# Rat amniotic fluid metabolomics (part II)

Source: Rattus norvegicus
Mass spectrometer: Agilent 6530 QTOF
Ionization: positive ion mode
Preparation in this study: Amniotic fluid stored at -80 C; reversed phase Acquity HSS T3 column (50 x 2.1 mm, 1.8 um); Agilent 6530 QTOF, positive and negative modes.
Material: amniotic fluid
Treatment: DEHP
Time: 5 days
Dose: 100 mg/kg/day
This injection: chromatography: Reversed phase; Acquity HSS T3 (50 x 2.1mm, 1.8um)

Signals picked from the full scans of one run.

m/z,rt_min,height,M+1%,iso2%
189.128,22.83,9.8e3,25,-
327.223,22.83,8.7e3,-,-
703.539,22.83,8.5e3,48,-
491.371,22.83,8.0e3,35,-
302.219,22.83,6.0e3,-,-
340.215,22.83,5.8e3,-,-
700.455,22.83,5.3e3,-,-
626.449,22.83,4.7e3,-,-
321.245,22.83,4.6e3,-,-
383.218,22.83,4.3e3,-,-
601.450,22.83,4.3e3,-,-
851.638,22.83,4.2e3,61,-
725.522,22.83,3.6e3,-,-
406.182,22.83,3.5e3,-,-
416.226,22.83,3.5e3,-,-
148.101,22.83,3.4e3,-,-
411.251,22.83,3.3e3,-,-
493.356,22.83,3.1e3,34,-
382.230,22.83,3.1e3,-,-
320.243,22.83,2.8e3,-,-
468.349,22.83,2.7e3,-,-
519.364,22.83,2.6e3,-,-
807.675,22.83,2.4e3,-,-
561.408,22.83,2.4e3,-,-
627.437,22.83,2.1e3,-,-
863.598,22.83,2.1e3,-,-
417.226,22.83,2.0e3,-,-
375.229,22.84,1.1e4,20,-
393.221,22.84,1.0e4,29,-
331.263,22.84,8.9e3,-,-
356.290,22.84,8.2e3,32,-
523.363,22.84,5.4e3,-,-
578.480,22.84,5.2e3,-,-
471.359,22.84,4.5e3,35,-
383.309,22.84,4.1e3,-,-
647.452,22.84,4.0e3,54,-
515.386,22.84,4.0e3,40,-
313.170,22.84,3.8e3,-,-
679.473,22.84,3.6e3,-,-
919.636,22.84,3.5e3,-,-
371.241,22.84,3.5e3,-,-
510.393,22.84,2.7e3,-,-
384.210,22.84,2.3e3,-,-
616.419,22.84,2.1e3,-,-
387.185,22.85,6.0e3,-,-
592.398,22.85,2.0e3,-,-
218.104,22.85,1.9e3,-,-
455.318,22.86,4.7e3,-,-
453.333,22.86,2.7e3,-,-
214.987,22.86,2.1e3,-,-
197.592,22.87,3.1e3,-,-
425.155,22.87,3.1e3,-,-
481.352,22.87,2.0e3,-,-
617.446,22.87,1.9e3,-,-
173.109,22.88,4.7e3,-,-
555.364,22.88,2.6e3,-,-
193.626,22.88,2.5e3,-,-
431.312,22.88,2.8e3,-,-
573.150,22.88,2.0e3,-,-
511.838,22.88,2.0e3,-,-
445.299,22.89,5.4e3,51,-
867.600,22.89,3.0e3,58,-
401.770,22.89,2.0e3,-,-
358.278,22.89,1.9e3,-,-
779.550,22.90,9.2e3,43,19
823.577,22.90,5.4e3,52,-
323.226,22.90,5.3e3,-,-
489.328,22.90,3.9e3,-,-
578.458,22.90,3.2e3,-,-
364.213,22.91,1.2e4,-,-
341.187,22.91,8.4e3,25,-
378.211,22.91,7.3e3,-,-
57.071,22.91,6.3e3,-,-
630.512,22.91,5.8e3,-,-
161.109,22.91,5.5e3,-,-
283.265,22.91,5.1e3,-,-
384.212,22.91,4.9e3,-,-
71.086,22.91,4.6e3,-,-
325.208,22.91,3.7e3,-,-
643.430,22.91,3.4e3,-,-
161.608,22.91,3.2e3,-,-
251.135,22.91,2.6e3,-,-
686.535,22.91,2.0e3,-,-
223.599,22.91,2.0e3,-,-
598.487,22.91,2.0e3,-,-
265.251,22.91,1.9e3,-,-
317.248,22.92,5.8e3,-,-
199.136,22.92,4.9e3,-,-
507.367,22.92,4.8e3,-,-
178.104,22.92,4.5e3,-,-
368.219,22.92,3.8e3,-,-
195.145,22.92,3.5e3,-,-
210.597,22.92,3.1e3,-,-
348.267,22.92,2.8e3,-,-
219.649,22.92,2.3e3,-,-
265.151,22.92,2.1e3,-,-
174.633,22.93,6.9e3,31,-
307.257,22.93,2.4e3,-,-
443.273,22.93,2.0e3,-,-
341.347,22.93,1.9e3,-,-
